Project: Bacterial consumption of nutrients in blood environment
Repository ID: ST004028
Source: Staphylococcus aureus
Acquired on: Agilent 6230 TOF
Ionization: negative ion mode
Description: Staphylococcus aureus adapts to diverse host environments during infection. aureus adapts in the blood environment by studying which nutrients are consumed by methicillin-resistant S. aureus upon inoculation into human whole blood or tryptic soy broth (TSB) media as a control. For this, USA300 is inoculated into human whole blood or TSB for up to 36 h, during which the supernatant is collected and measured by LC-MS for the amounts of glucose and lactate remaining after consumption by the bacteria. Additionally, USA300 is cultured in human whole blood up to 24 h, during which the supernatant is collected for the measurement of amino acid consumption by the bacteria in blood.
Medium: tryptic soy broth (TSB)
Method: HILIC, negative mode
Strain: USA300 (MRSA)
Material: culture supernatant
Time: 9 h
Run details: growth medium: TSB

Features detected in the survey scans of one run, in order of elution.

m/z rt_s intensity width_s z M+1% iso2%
217.039 18 5.8e3 27 - - -
1021.616 28 7.5e3 34 - - -
286.915 32 6.1e3 29 - - -
194.913 34 5.5e3 8 - - -
1037.974 35 6.3e3 12 - - -
220.071 42 6.0e3 15 - - -
1037.986 44 6.5e3 12 - - -
293.047 45 4.5e4 5 - - -
231.030 45 4.4e4 5 1 14 -
377.069 45 4.0e4 4 - - -
253.015 45 3.6e4 5 - - -
309.043 45 3.3e4 5 - - -
331.103 45 3.2e4 5 - - -
277.019 45 2.0e4 4 - - -
201.021 46 4.5e4 5 1 11 -
172.990 46 2.9e4 5 - - -
363.037 46 2.1e4 7 1 23 -
291.068 46 2.0e4 5 - - -
230.009 46 1.7e4 5 - - -
215.035 46 1.6e4 6 - - -
114.933 46 1.5e4 6 - - -
349.024 46 1.4e4 6 - - -
503.038 46 1.3e4 7 - - -
154.976 46 1.1e4 14 - - -
243.066 46 9.7e3 5 - - -
337.038 46 7.7e3 5 - - -
1138.019 46 7.6e3 5 - - -
1124.004 46 7.3e3 5 - - -
184.957 47 4.3e4 7 - - -
518.089 47 3.8e4 6 1 31 16
224.802 47 3.8e4 3 - - -
1108.009 47 3.6e4 6 1 28 35
226.802 47 2.8e4 4 - - -
1158.987 47 2.7e4 10 1 31 18
158.923 47 2.4e4 6 - - -
216.929 47 2.2e4 6 - - -
252.947 47 1.5e4 5 - - -
212.001 47 1.4e4 6 - - -
192.962 47 1.4e4 5 - - -
261.011 47 1.4e4 7 - - -
298.040 47 1.3e4 6 - - -
449.068 47 9.6e3 4 - - -
387.927 47 9.5e3 4 - - -
663.478 47 9.3e3 4 - - -
300.917 47 7.3e3 5 - - -
474.064 47 6.2e3 4 - - -
252.880 47 5.9e3 5 - - -
463.083 47 5.7e3 8 - - -
254.963 48 3.8e4 5 - - -
79.957 48 2.2e4 8 - - -
276.894 48 1.7e4 4 - - -
550.116 48 1.5e4 5 - - -
349.874 48 1.5e4 6 - - -
392.005 48 1.3e4 7 - - -
383.057 48 1.2e4 7 - - -
270.984 48 1.0e4 7 - - -
455.016 48 9.9e3 5 - - -
184.910 48 9.6e3 5 - - -
235.987 48 8.6e3 8 - - -
627.109 48 8.3e3 7 - - -
335.938 48 8.2e3 4 - - -
458.067 48 7.8e3 5 - - -
286.935 48 7.3e3 5 - - -
379.969 48 7.0e3 14 - - -
232.924 48 6.1e3 7 - - -
637.148 49 3.7e4 6 1 33 18
424.084 49 2.7e4 8 1 24 -
153.018 49 2.6e4 8 - - -
270.749 49 2.1e4 5 - - -
286.005 49 1.9e4 8 - - -
243.976 49 1.6e4 8 - - -
300.014 49 1.5e4 10 - - -
84.951 49 1.4e4 8 - - -
305.961 49 1.4e4 7 - - -
290.068 49 9.8e3 8 - - -
421.933 49 6.9e3 7 - - -
365.038 49 5.9e3 10 - - -
172.939 49 5.7e3 6 - - -
289.948 50 2.2e4 7 - - -
445.732 50 1.1e4 9 - - -
241.758 51 4.0e4 10 - - -
243.757 51 3.1e4 9 - - -
229.962 51 2.7e4 7 - - -
200.953 51 2.5e4 7 - - -
232.976 51 2.2e4 6 - - -
239.759 51 1.8e4 11 - - -
409.976 51 1.8e4 12 - - -
214.968 51 1.6e4 9 - - -
300.011 51 1.5e4 7 - - -
387.021 51 1.4e4 7 1 24 -
141.921 51 1.3e4 24 - - -
245.756 51 1.0e4 8 - - -
333.971 51 9.6e3 7 - - -
1099.837 51 9.2e3 9 - - -
218.788 51 8.5e3 13 - - -
284.989 51 8.2e3 8 - - -
143.912 51 7.4e3 9 - - -
355.965 51 7.1e3 10 - - -
164.985 51 6.9e3 7 - - -
287.704 51 6.6e3 8 - - -
192.911 51 6.6e3 9 - - -
443.900 51 6.4e3 7 - - -
275.987 51 6.4e3 7 - - -
797.249 51 6.0e3 7 - - -
219.991 51 5.5e3 9 - - -
220.766 52 4.3e4 12 - - -
357.077 52 3.8e4 7 - - -
480.959 52 2.4e4 10 1 17 15
194.995 52 2.2e4 8 - - -
226.760 52 1.9e4 10 - - -
301.887 52 1.9e4 10 - - -
525.131 52 1.8e4 7 1 28 -
263.067 52 1.6e4 7 - - -
357.006 52 1.3e4 5 - - -
344.011 52 1.3e4 9 - - -
249.964 52 1.2e4 26 - - -
171.007 52 1.2e4 8 - - -
314.998 52 9.1e3 7 - - -
359.020 52 8.0e3 7 - - -
539.112 52 7.6e3 10 - - -
305.678 52 7.2e3 11 - - -
1101.839 52 7.1e3 9 - - -
285.707 52 7.0e3 8 - - -
445.896 52 6.5e3 9 - - -
255.735 52 6.2e3 13 - - -
200.814 52 5.7e3 11 - - -
268.987 52 5.6e3 10 - - -
287.985 53 2.9e4 7 - - -
279.017 53 2.5e4 10 - - -
180.981 53 2.4e4 7 - - -
398.033 53 1.7e4 10 - - -
410.068 53 1.1e4 7 1 29 -
382.036 53 1.0e4 7 - - -
360.005 53 8.9e3 9 - - -
329.991 53 8.2e3 7 - - -
430.057 53 7.0e3 7 - - -
295.042 53 6.9e3 6 - - -
440.046 53 6.8e3 6 - - -
426.026 53 6.3e3 6 - - -
359.072 53 6.2e3 7 - - -
333.023 53 6.0e3 7 - - -
176.822 54 3.9e4 8 - - -
999.920 54 2.8e4 13 1 22 101
332.009 54 2.2e4 6 - - -
303.885 54 2.1e4 10 - - -
213.012 54 7.2e3 15 - - -
399.787 54 6.0e3 12 - - -
253.002 54 5.6e3 7 - - -
401.786 55 7.9e3 12 - - -
317.997 55 6.6e3 15 - - -
259.730 56 1.6e4 14 - - -
303.680 56 1.3e4 12 - - -
308.909 56 1.3e4 8 - - -
264.946 56 1.2e4 10 - - -
301.681 56 1.2e4 12 - - -
412.002 56 7.4e3 6 - - -
381.011 56 7.2e3 10 - - -
272.933 57 2.2e4 7 - - -
257.732 57 1.6e4 14 - - -
310.905 57 7.7e3 9 - - -
261.728 57 6.4e3 13 - - -
309.987 58 8.3e3 9 - - -
213.784 59 2.2e4 7 - - -
268.738 59 7.3e3 7 - - -
369.006 60 1.9e4 9 - - -
402.996 60 7.0e3 5 - - -
266.739 60 6.4e3 15 - - -
423.326 61 1.9e4 4 - - -
215.780 61 1.7e4 14 - - -
94.924 61 1.6e4 14 - - -
259.937 61 1.6e4 12 - - -
230.969 61 1.3e4 8 - - -
495.301 61 5.4e3 7 - - -
207.810 62 4.1e4 6 - - -
96.969 62 2.2e4 7 - - -
189.038 62 1.8e4 6 - - -
257.131 62 1.6e4 4 - - -
71.014 62 8.7e3 6 - - -
98.966 62 8.4e3 6 - - -
170.847 62 8.3e3 8 - - -
255.062 62 7.5e3 4 - - -
378.919 62 6.7e3 18 - - -
177.836 62 5.9e3 7 - - -
92.927 63 2.7e4 14 - - -
354.181 63 2.4e4 4 - - -
173.840 63 2.3e4 10 - - -
181.013 63 1.8e4 7 - - -
175.838 63 1.7e4 10 - - -
232.028 63 1.6e4 5 - - -
320.196 63 1.3e4 4 - - -
959.982 63 8.6e3 32 - - -
98.965 63 6.6e3 7 - - -
329.151 64 4.4e4 5 - - -
292.166 64 4.3e4 4 - - -
326.152 64 4.1e4 4 - - -
169.833 64 4.0e4 9 - - -
167.835 64 3.0e4 8 - - -
193.085 64 2.9e4 5 - - -
242.138 64 2.5e4 4 - - -
216.074 64 2.3e4 4 - - -
